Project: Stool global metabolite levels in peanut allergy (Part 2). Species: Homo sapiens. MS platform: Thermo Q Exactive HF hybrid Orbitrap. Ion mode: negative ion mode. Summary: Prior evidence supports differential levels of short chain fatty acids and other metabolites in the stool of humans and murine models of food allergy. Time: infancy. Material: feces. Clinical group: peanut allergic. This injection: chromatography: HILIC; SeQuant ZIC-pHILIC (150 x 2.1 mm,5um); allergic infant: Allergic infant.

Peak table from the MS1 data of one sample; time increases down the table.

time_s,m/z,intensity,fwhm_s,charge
381,250.6060,5.7e4,20,-
383,221.0664,1.7e5,22,-
383,166.0537,1.6e5,12,-
383,115.0756,1.6e5,10,-
383,73.0508,1.5e5,22,-
383,121.0286,1.5e5,22,-
383,220.1783,1.4e5,12,-
383,181.0977,1.4e5,35,-
383,73.0221,1.3e5,9,-
383,393.1876,1.2e5,12,-
383,73.0351,9.4e4,15,-
383,134.0532,9.3e4,7,-
383,527.2801,9.0e4,20,-
383,350.1467,8.8e4,8,-
383,88.0394,8.8e4,40,-
383,73.0216,6.0e4,12,-
383,407.1669,5.8e4,13,-
383,272.0775,5.8e4,7,-
383,347.1459,5.4e4,13,-
383,398.1648,5.0e4,15,-
384,246.0980,3.4e5,34,-
384,200.0923,1.8e5,22,-
384,434.1669,1.1e5,15,-
384,236.0925,1.0e5,30,-
384,199.0606,7.0e4,13,-
386,250.1044,2.7e5,18,-
386,218.0461,2.7e5,25,-
386,159.0293,1.3e5,11,-
386,189.0398,8.3e4,24,-
386,207.0488,7.8e4,20,-
386,372.1563,6.9e4,26,-
386,534.2552,6.2e4,15,-
386,253.1445,6.1e4,7,-
386,167.0013,4.8e4,15,-
388,194.0452,2.3e5,20,-
388,129.0185,1.7e5,22,-
388,378.1406,1.3e5,12,-
388,72.8805,1.2e5,10,-
388,244.1300,1.2e5,18,-
388,262.0695,1.1e5,20,-
388,275.0772,1.1e5,17,-
388,73.1767,1.1e5,12,-
388,541.2402,1.1e5,17,-
388,269.0668,8.3e4,19,-
388,388.1724,8.2e4,24,-
388,127.0391,7.9e4,22,-
388,379.1720,6.7e4,10,-
388,235.0720,6.1e4,11,-
388,129.0549,5.4e4,12,-
389,114.0547,1.1e5,20,-
389,71.0127,1.0e5,34,-
389,161.0819,7.5e4,15,-
389,146.0816,7.1e4,10,-
389,116.0705,6.9e4,35,-
389,84.9499,6.8e4,15,-
389,302.0648,6.8e4,8,-
389,282.0619,6.7e4,10,-
391,130.0502,2.8e5,29,-
391,290.1245,1.3e5,25,-
391,142.6651,9.6e4,17,-
391,262.0831,9.6e4,22,-
391,143.4775,8.8e4,15,-
391,197.5703,6.3e4,13,-
391,169.0499,6.2e4,10,-
391,115.0392,5.6e4,10,-
391,247.0393,4.6e4,17,-
391,319.0671,4.4e4,13,-
393,171.0518,1.9e5,15,-
393,209.0563,1.7e5,19,-
393,255.2328,1.5e5,73,-
393,144.5577,1.4e5,17,-
393,374.1640,1.3e5,25,1
393,188.0741,1.0e5,20,-
393,200.0928,9.4e4,14,-
393,143.0881,7.6e4,12,-
393,193.5820,6.5e4,22,-
393,143.1318,6.2e4,19,-
393,241.0715,6.0e4,23,-
393,216.0509,5.6e4,17,-
393,216.0772,4.7e4,10,-
393,422.2642,4.6e4,12,-
393,135.0443,4.5e4,27,-
395,82.9530,2.3e5,12,-
395,114.0552,1.5e5,26,-
395,198.0766,1.3e5,27,-
395,186.5780,9.7e4,24,-
395,97.0646,8.9e4,15,-
395,288.1272,8.2e4,27,-
395,396.1484,7.5e4,19,-
395,584.3158,7.1e4,24,-
395,150.0551,6.7e4,14,-
395,259.0820,6.2e4,55,-
395,95.0492,5.3e4,12,-
396,173.0813,3.8e5,20,-
396,87.0078,1.2e5,15,-
396,93.0002,1.2e5,10,-
396,191.0556,1.2e5,20,-
396,314.1358,8.2e4,40,-
396,122.0238,7.8e4,9,-
396,290.1443,6.8e4,15,-
396,136.0808,6.6e4,35,-
396,214.0179,5.4e4,15,-
396,125.0349,5.1e4,14,-
396,190.0173,4.7e4,15,-
396,120.0116,4.5e4,14,-
398,144.9747,2.6e5,83,-
398,166.0172,2.1e5,19,-
398,198.0403,1.9e5,22,-
398,240.0877,1.6e5,17,-
398,201.0875,1.3e5,24,-
398,302.1686,1.2e5,20,-
398,96.9688,9.8e4,12,-
398,260.5795,8.8e4,29,-
398,300.3486,8.4e4,8,-
398,248.0563,7.1e4,8,-
398,163.0064,6.8e4,12,-
398,387.2325,5.9e4,27,-
398,165.0542,5.7e4,15,-
398,143.1329,5.3e4,17,-
398,74.9897,5.2e4,17,-
398,239.0559,4.7e4,19,-
400,377.1563,1.7e5,27,-
400,503.2355,1.3e5,30,-
400,116.0709,1.2e5,33,-
400,282.1099,1.0e5,50,-
400,162.0656,9.6e4,15,-
400,185.0449,8.4e4,25,-
400,242.0666,7.8e4,20,-
400,244.0825,7.7e4,30,-
400,95.9789,4.9e4,30,-
401,216.0874,3.8e5,24,1
401,583.3122,2.0e5,34,-
401,142.0504,1.6e5,45,-
401,472.2298,1.6e5,30,1
401,421.2597,1.4e5,27,-
401,225.1239,1.3e5,25,-
401,134.0532,1.3e5,20,-
401,157.0613,1.2e5,19,-
401,210.6273,1.1e5,29,-
401,159.0769,9.1e4,18,-
401,325.1403,8.6e4,35,-
401,97.0650,8.2e4,14,-
401,93.0004,8.1e4,13,-
401,171.1385,8.0e4,23,-
401,261.0618,7.5e4,22,-
401,460.1934,6.8e4,27,-
401,96.9764,6.7e4,15,-
401,313.1189,6.3e4,17,-
401,95.9792,5.7e4,52,-
401,358.1694,5.7e4,23,-
401,268.0935,5.6e4,7,-
401,167.0344,5.1e4,9,-
401,419.2219,4.9e4,16,-
401,277.0826,4.8e4,23,-
401,251.1035,4.8e4,16,-
401,190.0713,4.4e4,11,-
403,317.1602,3.1e5,20,1
403,291.6541,2.3e5,35,-
403,187.1083,2.1e5,27,-
403,187.0722,1.7e5,15,-
403,115.0756,9.9e4,42,-
403,213.0876,9.8e4,20,-
403,273.1456,8.6e4,10,-
403,101.0233,8.0e4,30,-
403,223.0610,7.8e4,19,-
403,127.0393,7.7e4,14,-
403,319.1032,6.9e4,41,-
403,446.2143,5.9e4,38,-
403,159.0295,5.7e4,11,-
403,116.9278,5.0e4,16,-
403,310.0964,4.8e4,12,-
403,200.0560,4.8e4,10,-
403,168.0774,4.6e4,13,-
403,179.0581,4.4e4,9,-
405,143.1068,1.2e5,18,-
405,225.1506,8.9e4,12,-
405,110.0351,8.6e4,10,-
405,522.1660,7.0e4,30,-
405,115.0392,6.0e4,23,-
405,160.0399,6.0e4,10,-
405,122.0240,5.0e4,36,-
405,117.0184,4.9e4,38,-
405,164.0192,4.4e4,15,-
406,137.0237,1.6e5,20,-
406,303.1020,8.0e4,25,-
406,300.1203,5.3e4,27,-
406,277.0837,4.4e4,17,-
408,111.0191,3.7e5,25,-
408,173.0450,1.6e5,41,-
408,147.0291,1.3e5,20,-
408,501.2641,1.3e5,27,-
408,297.0932,8.4e4,18,-
408,245.0928,7.9e4,17,-
408,211.0277,7.8e4,20,-
408,188.0746,7.7e4,8,-
408,155.0344,4.4e4,26,-
410,129.0186,1.9e5,25,-
410,327.1388,1.1e5,25,-
410,127.0393,5.8e4,20,-
411,429.2062,1.2e5,25,1
